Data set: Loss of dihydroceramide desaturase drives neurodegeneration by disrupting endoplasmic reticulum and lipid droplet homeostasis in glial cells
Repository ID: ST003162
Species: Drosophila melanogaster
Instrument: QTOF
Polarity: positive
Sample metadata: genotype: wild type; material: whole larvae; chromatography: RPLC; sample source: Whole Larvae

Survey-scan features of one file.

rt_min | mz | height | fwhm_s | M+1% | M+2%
12.04 | 674.476 | 2.4e4 | 7 | 44 | 11
12.30 | 674.476 | 4.0e4 | 6 | 39 | 9
12.38 | 679.363 | 1.1e4 | 6 | 47 | 14
12.39 | 722.432 | 1.4e5 | 6 | 40 | 10
12.39 | 638.337 | 3.1e4 | 6 | 36 | 9
12.39 | 643.292 | 2.5e4 | 6 | 39 | 8
12.39 | 621.310 | 2.0e4 | 6 | 37 | 8
12.39 | 659.266 | 1.1e4 | 6 | 40 | 19
12.40 | 708.415 | 5.3e4 | 6 | 41 | 9
12.65 | 650.476 | 9.1e4 | 6 | 36 | 8
12.88 | 338.342 | 1.4e5 | 7 | 24 | 3
12.94 | 676.492 | 1.8e5 | 7 | 36 | 9
12.94 | 698.473 | 1.3e4 | 8 | 43 | -
13.11 | 702.213 | 1.3e4 | 5 | 59 | 51
13.14 | 608.428 | 1.0e4 | 6 | 36 | 9
13.24 | 955.569 | 1.2e4 | 6 | 66 | 29
13.27 | 521.456 | 1.7e4 | 7 | 34 | 8
13.35 | 676.493 | 3.2e5 | 7 | 38 | 8
13.35 | 702.508 | 2.0e5 | 8 | 40 | 10
13.35 | 724.489 | 2.3e4 | 6 | 43 | 10
13.36 | 698.473 | 3.8e4 | 6 | 39 | 9
13.49 | 664.491 | 1.3e4 | 7 | 41 | -
13.52 | 547.472 | 4.1e4 | 8 | 41 | 8
13.52 | 824.528 | 2.3e4 | 7 | 44 | 15
13.52 | 829.483 | 2.1e4 | 7 | 44 | 15
13.52 | 807.502 | 1.8e4 | 11 | 43 | 14
13.58 | 634.444 | 1.6e4 | 14 | 40 | 10
13.58 | 740.463 | 1.3e4 | 6 | - | -
13.59 | 702.508 | 5.0e5 | 7 | 44 | 9
13.59 | 724.489 | 7.1e4 | 6 | 40 | 10
13.73 | 521.456 | 1.0e4 | 6 | 37 | 8
13.76 | 690.507 | 4.5e4 | 10 | 41 | 10
13.83 | 634.444 | 3.2e4 | 6 | 38 | 9
13.87 | 855.499 | 3.1e4 | 6 | 48 | 14
13.87 | 503.371 | 1.3e4 | 7 | - | -
13.88 | 573.488 | 4.9e4 | 6 | 41 | 8
13.88 | 850.544 | 4.9e4 | 6 | 46 | 13
13.88 | 833.517 | 3.0e4 | 6 | 48 | 16
13.94 | 728.524 | 2.4e5 | 13 | 41 | 9
13.95 | 750.504 | 3.3e4 | 12 | 42 | 11
13.96 | 547.472 | 1.4e4 | 6 | 41 | 8
13.97 | 736.512 | 1.4e4 | 6 | 42 | -
13.98 | 631.481 | 1.1e4 | 6 | 43 | 11
13.98 | 104.135 | 1.0e4 | 541 | - | -
14.03 | 758.497 | 1.3e4 | 6 | 50 | 13
14.06 | 660.460 | 1.3e4 | 7 | 37 | -
14.08 | 754.540 | 3.2e5 | 7 | 43 | 11
14.08 | 776.520 | 3.9e4 | 6 | 44 | 12
14.09 | 716.523 | 4.7e4 | 9 | 42 | -
14.11 | 503.371 | 1.9e4 | 7 | 35 | 10
14.12 | 519.345 | 1.1e4 | 9 | 38 | -
14.13 | 130.109 | 4.3e4 | 331 | - | -
14.18 | 102.177 | 2.4e5 | 627 | - | -
14.28 | 686.475 | 1.9e4 | 11 | 47 | 13
14.29 | 678.508 | 1.4e5 | 7 | 38 | 9
14.29 | 762.528 | 2.0e4 | 6 | 46 | -
14.30 | 700.489 | 1.9e4 | 7 | 40 | -
14.30 | 573.488 | 1.1e4 | 6 | 42 | 11
14.32 | 599.503 | 1.7e4 | 6 | 43 | 11
14.32 | 859.533 | 1.1e4 | 7 | 56 | 17
14.33 | 876.560 | 2.2e4 | 6 | 54 | 16
14.33 | 881.514 | 1.4e4 | 7 | 53 | 17
14.37 | 529.386 | 1.1e4 | 7 | 40 | -
14.42 | 780.555 | 1.4e5 | 7 | 46 | 12
14.44 | 802.536 | 2.2e4 | 6 | 51 | 13
14.45 | 479.371 | 1.0e4 | 3 | 29 | -
14.47 | 742.533 | 2.1e4 | 16 | 42 | 12
14.49 | 743.482 | 3.3e4 | 10 | 40 | -
14.49 | 784.509 | 1.6e4 | 7 | 49 | 13
14.50 | 726.506 | 5.2e5 | 10 | 42 | 9
14.50 | 727.007 | 2.9e4 | 9 | - | -
14.52 | 712.492 | 7.9e4 | 6 | 41 | 11
14.52 | 704.525 | 7.8e6 | 7 | 44 | 10
14.52 | 1408.038 | 7.6e4 | 5 | 81 | 34
14.52 | 1430.019 | 3.3e4 | 6 | 99 | 39
14.52 | 1078.263 | 2.2e4 | 7 | 127 | -
14.52 | 715.513 | 2.0e4 | 7 | 83 | -
14.53 | 1430.521 | 1.0e4 | 6 | 60 | 16
14.57 | 742.479 | 8.0e4 | 10 | - | -
14.57 | 794.492 | 3.1e4 | 10 | 42 | 12
14.59 | 762.575 | 1.7e4 | 11 | 54 | -
14.59 | 811.481 | 1.1e4 | 12 | 48 | 14
14.63 | 130.109 | 3.5e4 | 6 | 7 | -
14.68 | 820.507 | 2.7e4 | 15 | - | -
14.68 | 633.497 | 2.4e4 | 6 | 37 | 9
14.68 | 837.496 | 1.0e4 | 4 | 50 | 14
14.73 | 1117.286 | 2.2e4 | 13 | 133 | -
14.73 | 742.031 | 1.7e4 | 13 | - | -
14.73 | 1482.552 | 1.5e4 | 10 | 281 | -
14.74 | 1482.051 | 3.6e4 | 12 | 116 | 45
14.75 | 730.542 | 1.0e7 | 13 | 58 | 14
14.75 | 1460.071 | 1.8e5 | 6 | 88 | 38
14.76 | 549.488 | 5.2e4 | 6 | 39 | 7
14.76 | 809.517 | 1.9e4 | 6 | 50 | 15
14.76 | 741.529 | 1.9e4 | 13 | - | -
14.76 | 1471.053 | 1.0e4 | 7 | 173 | -
14.76 | 826.544 | 1.6e4 | 6 | 45 | 12
14.77 | 692.523 | 2.7e4 | 12 | - | -
14.80 | 693.526 | 1.2e4 | 11 | 22 | -
14.84 | 738.507 | 3.7e4 | 6 | 45 | -
14.85 | 500.431 | 2.9e4 | 6 | 33 | 7
14.86 | 768.495 | 7.6e4 | 16 | 42 | 18
14.86 | 753.023 | 2.8e4 | 15 | - | -
14.86 | 821.510 | 1.2e4 | 16 | - | -
14.86 | 752.522 | 5.7e5 | 16 | 46 | 10
14.88 | 505.386 | 1.2e4 | 7 | - | -
14.89 | 788.591 | 1.6e4 | 18 | - | -
14.93 | 734.497 | 1.2e4 | 6 | 41 | 14
14.94 | 704.524 | 4.3e5 | 7 | 43 | 10
14.94 | 726.505 | 4.9e4 | 6 | 39 | 13
14.95 | 857.515 | 1.8e4 | 13 | 45 | 14
14.96 | 662.477 | 3.6e5 | 7 | 39 | 8
14.96 | 102.177 | 1.9e5 | 13 | - | -
14.96 | 684.458 | 5.4e4 | 6 | 37 | 9
14.96 | 740.520 | 1.4e4 | 7 | - | -
14.98 | 718.539 | 1.2e5 | 8 | 39 | 10
15.00 | 505.386 | 1.3e4 | 12 | 33 | -
15.01 | 846.523 | 1.4e4 | 9 | 47 | 13
15.02 | 778.538 | 4.3e5 | 11 | 49 | 11
15.02 | 794.510 | 5.6e4 | 11 | 43 | 18
15.02 | 779.038 | 1.9e4 | 8 | - | -
15.02 | 768.550 | 1.2e4 | 9 | 36 | 11
15.05 | 257.211 | 1.5e4 | 7 | 18 | -
15.05 | 767.545 | 1.2e4 | 7 | 95 | -
15.05 | 1534.081 | 1.6e4 | 6 | 112 | 52
15.06 | 756.557 | 9.9e6 | 9 | 57 | 14
15.06 | 1512.101 | 1.1e5 | 5 | 95 | 42
15.06 | 758.698 | 1.0e5 | 6 | - | -
15.06 | 575.504 | 7.5e4 | 13 | 39 | 9
15.06 | 835.533 | 4.2e4 | 6 | 50 | 14
15.06 | 500.431 | 3.6e4 | 7 | 32 | 7
15.07 | 852.560 | 4.9e4 | 7 | 48 | 14
15.07 | 1156.310 | 1.3e4 | 6 | 136 | -
15.09 | 760.564 | 4.7e4 | 5 | - | -
15.10 | 814.607 | 1.6e4 | 16 | 54 | 16
15.11 | 760.515 | 1.1e5 | 6 | 40 | 10
15.12 | 782.495 | 1.1e4 | 6 | 47 | 15
15.15 | 549.488 | 4.5e4 | 6 | 39 | 8
15.15 | 738.528 | 3.2e4 | 6 | 41 | -
15.16 | 1444.037 | 1.4e4 | 6 | 89 | 44
15.17 | 547.472 | 2.2e4 | 7 | 40 | -
15.18 | 688.492 | 1.1e6 | 6 | 40 | 9
15.18 | 710.474 | 1.0e5 | 9 | 40 | 9
15.18 | 1375.975 | 2.0e4 | 5 | 84 | 36
15.18 | 726.447 | 1.0e4 | 10 | 45 | 17
15.19 | 491.410 | 2.9e4 | 6 | 37 | 7
15.19 | 789.611 | 1.3e4 | 10 | 53 | 15
15.20 | 526.448 | 2.4e5 | 6 | 34 | 6
15.20 | 531.403 | 1.4e5 | 6 | 33 | 6
15.20 | 283.227 | 4.8e4 | 6 | 20 | -
15.20 | 547.376 | 3.7e4 | 7 | 34 | 14
15.24 | 718.540 | 4.9e5 | 6 | 42 | 9
15.24 | 601.519 | 8.4e4 | 6 | 39 | 9
15.24 | 861.549 | 5.6e4 | 5 | 47 | 14
15.25 | 878.576 | 8.9e4 | 6 | 48 | 14
15.25 | 883.531 | 3.5e4 | 6 | 48 | 13
15.25 | 740.521 | 3.9e4 | 7 | 42 | 12
15.27 | 493.387 | 1.2e4 | 5 | 31 | 8
15.35 | 820.525 | 4.4e4 | 6 | 43 | 19
15.35 | 840.622 | 1.3e4 | 8 | 53 | 21
15.35 | 872.538 | 1.3e4 | 6 | 52 | -
15.35 | 804.553 | 4.2e5 | 6 | 49 | 12
15.37 | 782.571 | 3.9e6 | 7 | 48 | 12
15.37 | 662.476 | 1.3e4 | 6 | 38 | 11
15.39 | 491.410 | 6.4e4 | 6 | 33 | 7
15.40 | 509.420 | 1.8e4 | 6 | 35 | 8
15.40 | 526.448 | 5.1e5 | 6 | 35 | 6
15.40 | 531.403 | 3.6e5 | 6 | 36 | 6
15.40 | 283.227 | 1.5e5 | 6 | 18 | 3
15.40 | 786.530 | 1.2e5 | 6 | 44 | 11
15.40 | 808.510 | 1.8e4 | 5 | 45 | 13
15.40 | 610.543 | 1.2e4 | 6 | 45 | 11
15.41 | 547.376 | 7.1e4 | 7 | 34 | 12
15.41 | 1039.814 | 2.0e4 | 5 | 68 | 23
15.44 | 744.555 | 3.7e5 | 12 | 49 | 11
15.44 | 764.544 | 3.9e4 | 7 | 42 | -
15.44 | 575.503 | 3.3e4 | 7 | 40 | 9
15.44 | 769.499 | 1.1e4 | 8 | 45 | 13
15.45 | 747.518 | 1.3e4 | 7 | 44 | 13
15.49 | 714.508 | 1.5e6 | 6 | 40 | 10
15.49 | 736.490 | 1.5e5 | 7 | 40 | 9
15.49 | 1428.006 | 2.6e4 | 4 | 91 | 41
15.49 | 573.488 | 1.9e4 | 6 | 48 | -
15.49 | 752.462 | 1.6e4 | 6 | 45 | 19
15.49 | 815.627 | 1.3e4 | 7 | 50 | 17
15.49 | 1449.988 | 1.1e4 | 5 | 97 | 43
15.49 | 379.336 | 4.0e4 | 5 | 30 | 6
15.52 | 758.471 | 1.4e4 | 8 | 44 | 13
15.53 | 766.537 | 4.0e4 | 11 | 45 | 14
15.56 | 491.410 | 1.0e5 | 6 | 33 | 6
15.57 | 519.402 | 3.8e4 | 7 | 31 | 9
15.59 | 514.447 | 3.1e4 | 6 | 34 | -
15.59 | 85.101 | 1.2e4 | 44 | - | -
15.59 | 790.559 | 2.3e4 | 6 | 51 | -
15.59 | 516.426 | 1.6e4 | 19 | 34 | -
15.59 | 601.519 | 1.5e4 | 7 | 46 | 10
15.60 | 283.227 | 2.0e5 | 6 | 19 | 2
15.60 | 659.512 | 3.2e4 | 6 | 41 | 10
15.60 | 509.420 | 2.5e4 | 7 | 33 | -
15.61 | 531.403 | 6.8e5 | 7 | 34 | 6
15.61 | 526.448 | 5.1e5 | 6 | 35 | 6
15.61 | 547.376 | 1.0e5 | 9 | 33 | 12
15.61 | 1039.815 | 6.9e4 | 6 | 68 | 23
15.61 | 610.541 | 1.8e4 | 8 | 43 | 13
15.64 | 130.109 | 5.3e4 | 19 | - | -
15.66 | 676.491 | 1.4e4 | 6 | 46 | 11
15.69 | 102.177 | 2.4e5 | 46 | - | -
15.73 | 770.570 | 1.1e5 | 6 | 45 | 12
15.73 | 706.539 | 7.8e4 | 6 | 39 | 11
15.73 | 792.551 | 2.0e4 | 5 | 46 | 13
15.74 | 728.520 | 1.4e4 | 5 | 43 | -
15.77 | 740.524 | 2.9e5 | 6 | 43 | 10
15.77 | 762.505 | 5.0e4 | 7 | 45 | 11
15.77 | 530.454 | 2.3e4 | 5 | 41 | 8
15.78 | 490.462 | 1.9e4 | 5 | 37 | 9
15.78 | 784.486 | 1.2e4 | 6 | 49 | 13
15.78 | 1210.813 | 1.2e4 | 5 | 80 | 30
15.79 | 514.447 | 3.6e4 | 6 | 33 | -
15.79 | 271.227 | 1.3e4 | 6 | 24 | -
15.79 | 1015.814 | 1.1e4 | 5 | 74 | 29
15.79 | 519.403 | 1.4e5 | 5 | 29 | 6
15.79 | 535.376 | 2.8e4 | 6 | 34 | 15
15.84 | 702.507 | 1.7e4 | 13 | 45 | -
15.85 | 790.607 | 1.6e4 | 12 | - | -
15.90 | 1121.815 | 1.3e4 | 8 | - | -
15.90 | 1487.587 | 1.2e4 | 6 | 25 | -
15.91 | 1486.584 | 1.9e4 | 7 | 246 | -
15.92 | 732.558 | 1.0e7 | 8 | 57 | 14
15.92 | 1464.103 | 1.5e5 | 5 | 91 | 40
15.93 | 1486.083 | 4.0e4 | 7 | 117 | 44
15.93 | 743.545 | 2.7e4 | 8 | 88 | -
15.93 | 1120.310 | 2.7e4 | 8 | 133 | -
15.98 | 754.538 | 5.6e5 | 11 | 47 | 11
15.98 | 770.511 | 7.1e4 | 11 | 42 | 17
15.98 | 755.039 | 3.1e4 | 10 | - | -
15.98 | 822.523 | 2.8e4 | 11 | 45 | 13
15.98 | 522.597 | 1.2e4 | 9 | 38 | -
15.99 | 467.410 | 1.4e4 | 5 | 32 | -
16.00 | 102.177 | 1.7e5 | 5 | - | -
16.00 | 507.402 | 3.6e4 | 3 | 34 | 7
16.00 | 502.447 | 3.6e4 | 5 | 33 | 6
16.02 | 767.545 | 1.6e4 | 3 | 91 | -
16.03 | 577.519 | 1.6e4 | 7 | 40 | 9
16.03 | 1490.114 | 1.3e4 | 6 | 88 | 44
16.08 | 769.560 | 2.0e4 | 15 | 96 | -
16.08 | 758.573 | 1.0e7 | 15 | 59 | 15
16.08 | 1516.133 | 1.1e5 | 11 | 93 | 43
16.09 | 1538.113 | 3.0e4 | 12 | 121 | 50
16.09 | 1538.615 | 1.7e4 | 12 | 222 | -
16.10 | 721.557 | 1.4e4 | 11 | - | -
16.11 | 1159.835 | 3.3e4 | 13 | 39 | -
16.13 | 720.554 | 2.9e4 | 11 | - | -
16.13 | 1159.334 | 2.3e4 | 13 | 110 | -
16.14 | 781.054 | 3.0e4 | 15 | - | -
16.14 | 848.539 | 2.2e4 | 16 | 47 | -
16.14 | 770.566 | 1.2e4 | 14 | - | -
16.18 | 603.534 | 1.0e4 | 6 | - | -
16.20 | 661.528 | 6.3e4 | 6 | 39 | 10
16.21 | 762.529 | 2.0e4 | 6 | 44 | -
16.23 | 796.526 | 6.6e4 | 17 | 44 | 18
16.24 | 780.553 | 5.3e5 | 17 | 47 | 11
16.25 | 816.622 | 1.4e4 | 17 | 58 | -
16.27 | 102.177 | 1.6e5 | 4 | - | -
16.27 | 768.552 | 1.7e4 | 5 | - | -
16.28 | 533.418 | 8.6e4 | 4 | 32 | 7
16.28 | 549.392 | 1.7e4 | 4 | 39 | 12
16.28 | 651.567 | 1.5e4 | 20 | 43 | 14
16.29 | 528.463 | 1.4e5 | 6 | 34 | 7
16.29 | 712.489 | 6.8e4 | 7 | 42 | 10
16.29 | 493.425 | 2.7e4 | 6 | 40 | 8
16.29 | 283.227 | 1.5e4 | 6 | 19 | -
16.30 | 746.571 | 2.0e5 | 10 | 43 | 10
16.30 | 285.243 | 1.8e4 | 6 | 23 | -
16.32 | 1380.006 | 1.4e4 | 5 | 86 | 38
16.32 | 791.627 | 1.2e4 | 7 | 48 | 15
16.32 | 690.508 | 1.0e6 | 6 | 40 | 9
16.32 | 549.488 | 2.1e4 | 6 | 40 | 8
16.33 | 1474.084 | 2.2e4 | 5 | 97 | 46
16.33 | 603.535 | 1.1e4 | 7 | - | -
16.35 | 784.588 | 8.2e6 | 7 | 52 | 13
16.35 | 1568.162 | 3.5e4 | 5 | 99 | 48
16.36 | 788.547 | 2.3e5 | 6 | 45 | 11
16.37 | 577.519 | 2.7e4 | 6 | 37 | 8
16.37 | 766.559 | 1.9e4 | 6 | 44 | -
16.37 | 842.638 | 1.7e4 | 9 | 53 | 18
16.38 | 810.526 | 1.8e4 | 7 | 46 | 15
16.39 | 807.070 | 1.3e4 | 4 | - | -
16.40 | 822.541 | 4.1e4 | 9 | 51 | 22
16.41 | 806.569 | 3.2e5 | 10 | 51 | 12
16.42 | 638.608 | 1.6e4 | 11 | 44 | 12
16.43 | 532.470 | 2.5e4 | 4 | - | -
16.45 | 510.488 | 4.1e4 | 5 | 36 | 7
16.45 | 492.478 | 2.0e4 | 5 | - | -
16.46 | 722.554 | 1.5e4 | 7 | 39 | 12
16.47 | 738.506 | 1.4e5 | 13 | 42 | 11
16.47 | 493.426 | 8.6e4 | 6 | 35 | 6
16.47 | 700.572 | 1.2e4 | 6 | 45 | 15
16.48 | 716.524 | 1.9e6 | 7 | 43 | 10
16.48 | 554.478 | 5.1e4 | 6 | 37 | 8
16.48 | 1432.038 | 4.1e4 | 5 | 85 | 37
16.48 | 575.503 | 2.7e4 | 9 | 42 | -
16.48 | 817.643 | 1.9e4 | 13 | 50 | 16
16.48 | 1454.019 | 1.2e4 | 11 | 102 | 44
16.48 | 803.627 | 1.1e4 | 12 | 55 | 18
16.49 | 285.243 | 1.2e5 | 6 | 18 | 2
16.49 | 511.436 | 2.2e4 | 7 | 38 | -
16.50 | 528.464 | 3.6e5 | 6 | 36 | 6
16.50 | 283.227 | 2.3e4 | 7 | 21 | -
16.52 | 533.419 | 3.6e5 | 8 | 34 | 7
16.52 | 549.392 | 5.9e4 | 8 | 32 | 13
16.52 | 1043.847 | 3.9e4 | 7 | 66 | 24
16.52 | 746.571 | 3.2e5 | 7 | 44 | 10
16.52 | 534.484 | 1.3e4 | 5 | 29 | -
16.53 | 612.556 | 1.1e4 | 8 | 37 | -
16.54 | 568.458 | 1.9e4 | 5 | 40 | 11
16.56 | 768.552 | 2.7e4 | 7 | 46 | 13
16.59 | 760.486 | 1.8e4 | 14 | - | -
16.59 | 754.478 | 1.4e4 | 13 | 45 | 16
16.66 | 559.434 | 6.1e4 | 5 | 35 | 8
16.66 | 521.418 | 4.6e4 | 5 | 32 | 7
16.66 | 575.407 | 1.8e4 | 6 | 40 | 14
16.68 | 794.567 | 2.8e4 | 8 | 47 | 16
16.68 | 516.462 | 1.3e4 | 6 | 31 | 8
16.71 | 772.586 | 1.8e5 | 10 | 47 | 12
16.71 | 544.458 | 1.2e4 | 14 | 39 | -
16.73 | 742.539 | 9.3e5 | 5 | 41 | 11
16.73 | 780.494 | 2.1e4 | 6 | 44 | 20
16.73 | 843.658 | 1.6e4 | 6 | 59 | 17
16.74 | 764.521 | 1.6e5 | 6 | 43 | 11
16.76 | 580.493 | 1.1e4 | 6 | 40 | 10
16.76 | 786.502 | 1.9e4 | 10 | 51 | 13
16.91 | 704.522 | 1.6e4 | 6 | 43 | 11
16.91 | 601.423 | 1.3e4 | 8 | 49 | 16
16.93 | 585.449 | 2.2e4 | 7 | 39 | 9
16.95 | 547.433 | 1.1e4 | 13 | 35 | -
16.95 | 734.569 | 1.1e4 | 7 | 43 | 15
16.96 | 130.109 | 5.2e4 | 35 | 7 | -
16.96 | 544.457 | 2.6e4 | 6 | 36 | 8
16.96 | 565.387 | 1.5e4 | 6 | 36 | 15
16.96 | 549.413 | 2.3e4 | 6 | 34 | 9
17.02 | 611.465 | 1.4e4 | 5 | 40 | 11
17.06 | 550.629 | 1.0e5 | 9 | 40 | 8
17.06 | 730.538 | 1.6e4 | 7 | 45 | -
17.08 | 867.543 | 1.4e4 | 11 | 50 | -
17.10 | 818.638 | 1.8e4 | 9 | - | -
17.10 | 850.554 | 3.9e4 | 9 | 46 | -
17.10 | 799.544 | 2.9e4 | 8 | - | -
17.10 | 772.586 | 1.0e4 | 7 | - | -
17.11 | 760.586 | 4.8e6 | 6 | 46 | 11
17.11 | 782.569 | 4.5e5 | 8 | 48 | 11
17.11 | 771.577 | 1.4e4 | 6 | 109 | -
17.11 | 1542.143 | 1.3e4 | 5 | 108 | 50
17.12 | 783.069 | 3.5e4 | 7 | 20 | -
17.12 | 1162.356 | 1.5e4 | 5 | 156 | -
17.12 | 1520.161 | 1.3e4 | 4 | 95 | 46
17.13 | 798.541 | 6.3e4 | 9 | - | -
17.13 | 800.544 | 1.2e4 | 8 | - | -
17.14 | 840.526 | 1.1e4 | 9 | 50 | 46
17.15 | 918.541 | 1.1e4 | 10 | - | -
17.17 | 518.493 | 2.7e4 | 6 | - | -
17.18 | 570.472 | 1.1e4 | 8 | 38 | -
17.19 | 558.485 | 1.5e4 | 5 | 43 | 10
17.20 | 795.575 | 1.2e4 | 5 | 97 | -
17.24 | 876.570 | 3.2e4 | 7 | 49 | 14
17.25 | 824.557 | 5.3e4 | 7 | 48 | 20
17.25 | 809.085 | 2.5e4 | 6 | - | -
17.25 | 786.602 | 3.0e6 | 6 | 48 | 12
17.25 | 893.559 | 1.3e4 | 8 | 54 | 18
17.26 | 808.584 | 4.1e5 | 7 | 51 | 12
17.28 | 844.653 | 1.8e4 | 8 | 53 | 18
17.30 | 530.478 | 2.8e4 | 5 | 39 | 7
17.31 | 535.434 | 9.2e4 | 5 | 30 | 6
17.31 | 803.564 | 1.1e4 | 6 | 55 | 22
17.31 | 1047.877 | 1.0e4 | 4 | 68 | 25
17.32 | 551.407 | 2.4e4 | 5 | 34 | 13
17.38 | 570.473 | 1.6e4 | 7 | 37 | 11
17.38 | 575.428 | 1.4e4 | 6 | 39 | -
17.42 | 666.640 | 2.6e4 | 8 | 45 | 12
17.44 | 561.450 | 1.5e5 | 5 | 34 | 7
17.44 | 577.423 | 3.8e4 | 6 | 38 | 14
17.46 | 556.494 | 9.2e4 | 5 | 34 | 8
17.46 | 521.456 | 1.3e4 | 6 | 38 | 8
17.47 | 812.616 | 1.4e4 | 7 | 56 | 22
17.48 | 740.521 | 1.6e5 | 7 | 41 | 10
17.48 | 774.601 | 7.3e4 | 7 | 46 | 14
17.48 | 1436.068 | 1.5e4 | 4 | 85 | 41
17.48 | 577.519 | 1.5e4 | 6 | 36 | 10
17.49 | 718.539 | 1.0e6 | 6 | 40 | 10
17.49 | 819.658 | 2.0e4 | 7 | 53 | 16
17.49 | 762.502 | 1.8e4 | 9 | - | -
17.49 | 1458.050 | 1.2e4 | 5 | 93 | 37
17.49 | 756.494 | 1.8e4 | 6 | 47 | 17
17.49 | 805.643 | 1.1e4 | 6 | 53 | 16
17.51 | 689.559 | 3.8e4 | 6 | 41 | 10
17.59 | 603.439 | 3.4e4 | 11 | 40 | 15
17.59 | 587.465 | 1.1e5 | 10 | 36 | 8
17.60 | 582.510 | 1.4e5 | 6 | 38 | 8
17.60 | 845.674 | 1.7e4 | 6 | 54 | 19
17.60 | 311.258 | 1.6e4 | 5 | 21 | -
17.60 | 782.510 | 1.6e4 | 6 | 49 | 18
